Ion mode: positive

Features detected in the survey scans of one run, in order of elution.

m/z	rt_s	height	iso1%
529.433	925	8.1e1	-
563.531	925	7.2e1	-
630.588	925	7.2e1	-
491.435	925	5.8e1	-
436.377	925	5.5e1	-
640.588	925	4.4e1	-
678.256	925	3.2e1	-
480.451	925	1.1e2	-
468.451	925	1.0e2	-
454.375	925	9.7e1	-
445.322	925	8.8e1	-
533.480	925	7.7e1	-
593.574	925	6.6e1	-
475.399	925	6.5e1	-
585.504	925	6.2e1	-
557.472	925	5.9e1	-
476.424	925	5.7e1	-
442.448	925	3.4e1	-
113.968	925	3.1e1	-
509.477	926	9.0e1	-
396.342	926	8.3e1	-
476.417	926	6.2e1	-
464.422	926	6.1e1	-
467.427	926	5.9e1	-
541.462	926	5.6e1	-
473.358	926	5.5e1	-
449.380	926	5.2e1	-
433.350	926	4.8e1	-
503.432	926	4.7e1	-
790.597	926	4.4e1	-
587.537	926	4.2e1	-
407.334	926	4.2e1	-
429.330	926	3.9e1	-
657.589	926	3.6e1	-
434.375	926	3.6e1	-
336.295	926	3.4e1	-
537.521	926	7.9e1	-
526.528	926	7.5e1	-
622.626	926	6.8e1	-
463.399	926	6.1e1	-
245.880	926	6.1e1	-
559.500	926	5.2e1	-
286.908	926	5.2e1	-
291.255	926	4.2e1	-
415.307	926	4.0e1	-
429.315	926	3.8e1	-
364.334	926	3.3e1	-
615.510	927	8.2e1	-
636.636	927	7.0e1	-
439.388	927	6.1e1	-
676.664	927	5.1e1	-
449.388	927	4.5e1	-
619.461	927	3.3e1	-
700.567	927	3.2e1	-
546.497	927	1.1e2	-
498.502	927	9.4e1	-
561.506	927	7.4e1	-
582.595	927	6.0e1	-
487.385	927	5.7e1	-
517.451	927	5.0e1	-
425.383	927	4.8e1	-
448.384	927	4.1e1	-
747.566	927	3.8e1	-
458.359	927	3.4e1	-
102.087	927	3.1e1	-
560.515	928	1.1e2	-
702.545	928	8.7e1	-
582.587	928	7.1e1	-
519.467	928	6.9e1	-
499.404	928	5.9e1	-
662.654	928	5.2e1	-
716.556	928	5.0e1	-
619.602	928	4.9e1	-
500.416	928	4.1e1	-
422.371	928	8.1e1	-
499.394	928	6.2e1	-
660.644	928	6.0e1	-
690.687	928	3.4e1	-
523.504	929	8.8e1	-
525.517	929	8.1e1	-
493.454	929	7.3e1	-
470.470	929	7.2e1	-
577.544	929	7.1e1	-
616.584	929	6.6e1	-
436.384	929	5.8e1	-
567.562	929	5.7e1	-
459.350	929	5.6e1	-
638.661	929	3.9e1	-
541.547	929	3.6e1	-
434.370	929	3.5e1	-
513.526	929	3.4e1	-
138.983	929	3.3e1	-
313.245	929	3.3e1	-
664.692	929	3.1e1	-
675.654	929	3.1e1	-
498.404	929	8.6e1	-
483.453	929	8.4e1	-
513.430	929	5.4e1	-
597.503	929	4.3e1	-
455.371	929	3.7e1	-
424.364	930	9.1e1	-
648.641	930	6.7e1	56
554.572	930	6.6e1	-
435.367	930	6.0e1	-
502.428	930	5.9e1	-
421.351	930	5.8e1	-
642.504	930	3.8e1	-
149.950	930	3.7e1	-
282.279	930	3.3e1	-
584.503	930	1.1e2	-
518.474	930	9.5e1	-
530.465	930	9.0e1	-
549.512	930	8.7e1	-
571.481	930	8.6e1	-
478.438	930	8.3e1	-
533.487	930	8.3e1	-
425.374	930	6.5e1	-
409.359	930	5.0e1	-
397.341	930	4.8e1	-
619.443	930	3.8e1	-
564.546	931	1.2e2	-
521.485	931	9.1e1	-
271.276	931	9.0e1	-
589.545	931	6.3e1	-
408.362	931	6.1e1	-
394.350	931	5.1e1	-
587.519	931	4.7e1	-
415.300	931	4.4e1	-
760.587	931	3.7e1	-
563.541	932	8.3e1	-
540.556	932	8.0e1	-
380.332	932	5.9e1	-
633.612	932	4.3e1	-
747.563	932	3.9e1	-
569.579	932	3.8e1	-
566.559	932	1.1e2	-
523.493	932	1.1e2	-
527.435	932	6.6e1	-
678.254	932	4.2e1	-
402.297	932	4.0e1	-
420.350	932	3.9e1	-
351.274	932	3.7e1	-
291.249	932	3.7e1	-
644.504	932	3.6e1	-
678.692	932	3.5e1	-
555.565	932	3.5e1	-
586.502	933	1.0e2	-
509.479	933	1.0e2	-
618.596	933	9.7e1	-
507.469	933	7.8e1	-
558.494	933	7.2e1	-
481.450	933	6.0e1	-
533.353	933	4.6e1	-
514.432	933	4.5e1	-
702.700	933	3.3e1	-
690.698	933	3.0e1	-
497.484	933	7.7e1	-
457.349	933	5.6e1	-
644.614	933	5.2e1	-
471.353	933	3.5e1	-
339.276	933	3.2e1	-
630.597	934	7.2e1	-
646.621	934	6.4e1	-
746.577	934	6.0e1	-
591.565	934	5.9e1	-
391.297	934	5.8e1	-
462.395	934	5.5e1	-
469.456	934	5.4e1	-
621.621	934	4.9e1	-
627.562	934	4.2e1	-
399.302	934	4.1e1	-
463.397	934	6.2e1	-
649.634	934	5.6e1	-
437.377	934	5.4e1	-
676.665	934	4.8e1	-
626.560	934	4.6e1	-
351.268	934	4.4e1	-
444.351	934	3.9e1	-
528.561	934	3.4e1	-
556.467	935	1.2e2	-
284.915	935	9.3e1	-
540.448	935	8.7e1	-
484.491	935	8.5e1	-
401.289	935	8.5e1	-
453.413	935	6.7e1	-
577.557	935	6.6e1	-
593.581	935	5.7e1	-
453.784	935	5.5e1	-
474.397	935	4.6e1	-
553.459	935	3.7e1	-
526.532	935	9.4e1	-
421.358	935	7.0e1	-
505.456	935	6.7e1	-
575.538	935	6.2e1	-
581.580	935	6.1e1	-
273.171	935	5.0e1	-
433.352	935	5.0e1	-
583.501	935	4.8e1	-
286.910	935	4.3e1	-
707.495	935	3.8e1	-
